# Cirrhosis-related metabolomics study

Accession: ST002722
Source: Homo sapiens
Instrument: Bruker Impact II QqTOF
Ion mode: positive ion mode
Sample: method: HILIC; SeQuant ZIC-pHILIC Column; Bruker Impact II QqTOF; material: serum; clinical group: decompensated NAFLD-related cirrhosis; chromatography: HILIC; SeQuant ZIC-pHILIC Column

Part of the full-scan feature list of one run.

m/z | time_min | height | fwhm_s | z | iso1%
554.393 | 5.66 | 9.7e2 | 58 | - | -
184.072 | 5.66 | 9.5e2 | 32 | - | -
548.370 | 5.71 | 2.1e3 | 66 | 1 | 39
478.295 | 5.71 | 1.8e3 | 26 | - | -
540.366 | 5.71 | 1.8e3 | 38 | 1 | 32
960.630 | 5.71 | 1.8e3 | 38 | - | -
206.080 | 5.71 | 1.7e3 | 15 | - | -
439.299 | 5.71 | 1.3e3 | 23 | - | -
506.361 | 5.71 | 1.2e3 | 78 | - | -
440.277 | 5.71 | 1.1e3 | 20 | - | -
876.560 | 5.71 | 1.0e3 | 12 | - | -
455.333 | 5.71 | 9.6e2 | 29 | - | -
538.352 | 5.71 | 9.2e2 | 29 | - | -
900.561 | 5.71 | 7.8e2 | 12 | - | -
919.626 | 5.71 | 7.7e2 | 18 | - | -
550.386 | 5.76 | 2.5e3 | 84 | 1 | 31
904.570 | 5.76 | 1.1e3 | 35 | - | -
533.324 | 5.76 | 7.1e2 | 32 | - | -
583.326 | 5.76 | 6.7e2 | 47 | - | -
600.335 | 5.76 | 6.3e2 | 15 | - | -
461.265 | 5.76 | 5.6e2 | 29 | - | -
982.610 | 5.76 | 4.6e2 | 49 | - | -
956.597 | 5.81 | 1.4e3 | 47 | 1 | 61
601.336 | 5.81 | 1.1e3 | 26 | - | -
478.327 | 5.81 | 6.8e2 | 78 | - | -
436.253 | 5.86 | 1.9e3 | 84 | - | -
313.273 | 5.86 | 1.7e3 | 81 | - | -
337.274 | 5.86 | 1.1e3 | 84 | - | -
796.454 | 5.86 | 8.6e2 | 60 | - | -
588.288 | 5.86 | 8.1e2 | 57 | - | -
958.613 | 5.90 | 2.1e3 | 55 | - | -
629.391 | 5.90 | 1.7e3 | 20 | - | -
630.397 | 5.90 | 1.3e3 | 14 | - | -
588.372 | 5.90 | 1.3e3 | 26 | - | -
121.122 | 5.90 | 1.3e3 | 35 | - | -
908.584 | 5.90 | 9.7e2 | 55 | - | -
587.362 | 5.90 | 9.6e2 | 32 | - | -
845.492 | 5.90 | 6.5e2 | 63 | - | -
978.587 | 5.90 | 6.4e2 | 17 | - | -
394.243 | 5.95 | 2.2e3 | 86 | 1 | 27
644.398 | 5.95 | 1.6e3 | 32 | 1 | 32
585.271 | 5.95 | 1.4e3 | 35 | 1 | 41
954.581 | 5.95 | 1.3e3 | 58 | 1 | 66
584.337 | 5.95 | 1.1e3 | 23 | 1 | 57
195.075 | 5.95 | 1.0e3 | 23 | - | -
421.271 | 5.95 | 1.0e3 | 81 | - | -
125.070 | 5.95 | 9.8e2 | 46 | - | -
699.443 | 5.95 | 9.7e2 | 26 | - | -
976.683 | 5.95 | 7.2e2 | 17 | - | -
534.325 | 5.95 | 5.4e2 | 17 | - | -
587.286 | 6.00 | 1.7e3 | 57 | - | -
456.307 | 6.00 | 1.3e3 | 84 | - | -
549.369 | 6.00 | 6.7e2 | 46 | - | -
909.533 | 6.00 | 6.6e2 | 14 | - | -
186.112 | 6.00 | 5.7e2 | 14 | - | -
729.586 | 6.00 | 5.1e2 | 41 | - | -
697.424 | 6.00 | 5.1e2 | 26 | - | -
614.382 | 6.05 | 1.0e3 | 14 | - | -
597.360 | 6.05 | 1.0e3 | 12 | - | -
538.385 | 6.05 | 8.6e2 | 46 | - | -
500.275 | 6.05 | 7.1e2 | 44 | - | -
199.081 | 6.05 | 5.9e2 | 20 | - | -
524.279 | 6.05 | 5.8e2 | 23 | - | -
419.255 | 6.10 | 2.5e3 | 81 | - | -
476.277 | 6.10 | 1.9e3 | 78 | - | -
468.344 | 6.10 | 1.7e3 | 17 | - | -
299.138 | 6.10 | 1.5e3 | 35 | - | -
685.425 | 6.10 | 1.1e3 | 23 | - | -
584.344 | 6.10 | 1.0e3 | 20 | - | -
426.263 | 6.10 | 9.5e2 | 60 | - | -
391.225 | 6.10 | 6.6e2 | 72 | - | -
847.502 | 6.10 | 6.3e2 | 41 | - | -
628.364 | 6.10 | 5.7e2 | 17 | - | -
609.399 | 6.10 | 5.0e2 | 32 | - | -
846.489 | 6.10 | 4.1e2 | 26 | - | -
103.112 | 6.14 | 8.3e2 | 78 | - | -
131.117 | 6.14 | 8.1e2 | 83 | - | -
142.085 | 6.14 | 7.6e2 | 29 | - | -
647.509 | 6.14 | 7.6e2 | 75 | - | -
810.505 | 6.14 | 6.4e2 | 20 | - | -
808.579 | 6.14 | 6.4e2 | 66 | - | -
441.241 | 6.14 | 5.0e2 | 57 | - | -
90.055 | 6.19 | 2.2e3 | 17 | - | -
409.235 | 6.19 | 1.0e3 | 69 | - | -
155.009 | 6.19 | 7.7e2 | 63 | - | -
339.288 | 6.19 | 7.2e2 | 63 | - | -
834.589 | 6.19 | 5.9e2 | 20 | - | -
504.205 | 6.19 | 5.9e2 | 20 | - | -
633.250 | 6.19 | 5.8e2 | 26 | - | -
460.254 | 6.19 | 5.5e2 | 57 | - | -
727.441 | 6.19 | 5.3e2 | 26 | - | -
141.065 | 6.24 | 1.2e3 | 20 | - | -
423.285 | 6.24 | 8.5e2 | 75 | - | -
440.315 | 6.24 | 8.4e2 | 20 | - | -
673.525 | 6.24 | 4.9e2 | 49 | - | -
154.060 | 6.29 | 1.8e3 | 12 | - | -
806.573 | 6.29 | 6.4e2 | 58 | - | -
507.363 | 6.29 | 5.5e2 | 57 | - | -
722.433 | 6.29 | 5.2e2 | 37 | - | -
484.366 | 6.34 | 1.7e3 | 69 | - | -
